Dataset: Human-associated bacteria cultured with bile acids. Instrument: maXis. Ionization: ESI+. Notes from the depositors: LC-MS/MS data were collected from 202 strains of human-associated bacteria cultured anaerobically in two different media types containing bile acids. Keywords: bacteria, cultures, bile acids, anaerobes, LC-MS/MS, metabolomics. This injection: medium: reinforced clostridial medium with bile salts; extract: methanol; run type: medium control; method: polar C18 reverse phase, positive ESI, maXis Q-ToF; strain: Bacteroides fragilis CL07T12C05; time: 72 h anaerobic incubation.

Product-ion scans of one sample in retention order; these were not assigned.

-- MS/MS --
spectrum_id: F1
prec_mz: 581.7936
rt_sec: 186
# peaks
136.077  148
171.149  505
217.081  109
229.153  174
326.204  149
368.673  188
396.218  106
410.201  106
410.703  146
419.723  152
424.184  98
424.686  156
427.270  100
433.188  261
433.700  160
467.737  134
468.237  176
468.744  113
482.733  188
483.217  162
509.254  113
523.253  114
523.756  128
532.260  641
532.766  475
533.261  222
573.780  136
581.798  999

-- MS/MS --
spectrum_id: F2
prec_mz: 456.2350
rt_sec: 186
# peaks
110.071  33
119.050  47
120.079  83
129.106  27
136.075  999
137.079  82
141.100  29
211.142  38
214.049  38
217.132  57
219.151  58
220.151  49
229.149  48
235.143  249
248.144  27
286.176  35
292.121  64
297.168  40
325.165  56
383.223  64
391.677  28
393.188  29
394.189  26
405.212  143
406.706  28
411.195  25
439.193  30
443.219  25

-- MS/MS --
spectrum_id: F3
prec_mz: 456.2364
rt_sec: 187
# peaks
86.093  32
120.079  100
136.075  999
137.077  96
141.102  35
143.115  27
180.933  30
183.111  40
209.112  33
214.045  58
217.132  38
219.151  48
229.151  74
231.100  40
235.143  319
236.149  102
263.139  28
293.126  28
314.830  30
316.106  34
325.167  64
327.681  32
387.189  30
404.204  39
405.207  101
415.240  38
439.201  66
440.199  39

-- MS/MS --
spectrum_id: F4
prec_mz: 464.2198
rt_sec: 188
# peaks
86.097  293
91.057  47
120.082  50
137.074  51
155.081  51
173.126  46
235.147  122
244.130  49
301.855  54
308.093  56
325.231  48
333.652  95
338.125  57
358.141  192
361.427  55
367.167  46
383.126  48
407.677  999
408.179  617
408.682  289
410.183  79
415.956  55
426.164  48
429.219  51
441.212  79
453.217  47
458.196  53
464.223  223

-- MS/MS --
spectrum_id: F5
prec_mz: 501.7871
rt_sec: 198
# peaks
86.096  285
127.085  141
136.075  350
137.080  77
155.084  312
185.165  508
186.169  151
213.158  251
214.161  95
217.132  230
229.157  999
230.158  79
233.128  57
244.098  63
245.127  118
246.131  51
261.121  77
286.176  142
302.148  50
310.214  55
318.151  52
340.151  50
358.217  101
368.708  59
371.211  89
383.227  240
388.180  53
399.204  108

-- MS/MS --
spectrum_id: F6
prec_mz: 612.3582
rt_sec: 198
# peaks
86.097  492
120.077  219
136.078  194
155.077  158
171.151  423
173.131  227
199.109  362
199.145  999
200.146  201
227.101  433
228.103  150
229.118  415
230.118  184
245.116  392
247.133  324
259.151  171
282.898  140
287.151  153
298.219  219
326.173  229
342.180  420
344.181  966
427.277  189
455.269  209
554.343  161
555.322  209
583.324  854
584.336  155

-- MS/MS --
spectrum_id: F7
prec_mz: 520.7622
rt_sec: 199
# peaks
86.100  187
129.101  108
156.073  116
171.078  116
173.129  116
197.079  105
217.140  229
229.157  118
240.130  131
245.113  100
249.108  113
258.953  131
265.070  139
336.884  192
343.026  129
388.724  108
392.468  118
408.179  350
415.185  147
431.232  131
447.214  103
452.221  116
455.720  131
464.217  999
464.710  118
465.227  118
471.185  160
520.757  103

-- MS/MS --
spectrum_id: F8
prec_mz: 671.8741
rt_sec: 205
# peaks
86.095  271
102.056  127
169.133  887
171.077  173
197.127  428
211.157  116
231.108  118
233.126  116
255.116  116
262.878  114
283.107  130
296.199  999
297.200  428
298.155  127
298.206  200
333.053  146
395.274  132
450.453  132
475.252  164
489.261  112
496.831  155
545.285  112
548.760  137
549.887  112
563.820  141
582.972  112
583.325  114
640.337  118

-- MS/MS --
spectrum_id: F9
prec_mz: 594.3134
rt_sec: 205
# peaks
86.092  93
120.059  91
120.080  229
146.029  112
203.904  84
217.130  84
242.169  83
243.138  125
245.113  999
246.112  88
263.131  89
292.160  83
297.177  88
338.127  81
342.183  203
391.680  83
412.183  84
427.265  129
455.268  232
456.274  170
457.771  91
458.995  95
472.294  83
486.729  103
511.720  98
520.423  98
583.318  200
592.186  115

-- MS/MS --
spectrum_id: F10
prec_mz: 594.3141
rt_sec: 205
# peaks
84.046  125
120.079  163
181.100  105
211.147  111
214.160  94
245.115  999
246.125  215
265.192  130
292.912  92
298.182  107
314.093  98
324.896  136
342.177  111
407.206  105
427.267  125
435.191  96
450.237  104
459.268  150
462.226  94
503.319  102
513.307  111
521.256  94
537.183  88
538.178  121
539.576  98
564.261  98
583.330  312
591.260  102

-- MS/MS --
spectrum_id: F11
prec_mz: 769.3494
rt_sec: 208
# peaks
84.080  310
86.098  185
100.038  144
110.072  293
120.080  147
127.086  274
129.104  244
171.074  217
186.124  331
211.104  217
233.158  168
269.049  155
302.167  252
315.758  168
325.184  179
330.169  190
375.218  168
497.235  155
523.819  163
541.769  149
584.210  144
608.412  171
626.297  299
655.300  176
672.309  228
702.808  179
744.403  157
769.345  999

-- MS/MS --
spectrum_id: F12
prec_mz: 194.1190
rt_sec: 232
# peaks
78.997  68
89.089  57
107.049  966
123.080  72
135.043  999
153.960  37
159.948  65
163.072  85
190.998  59
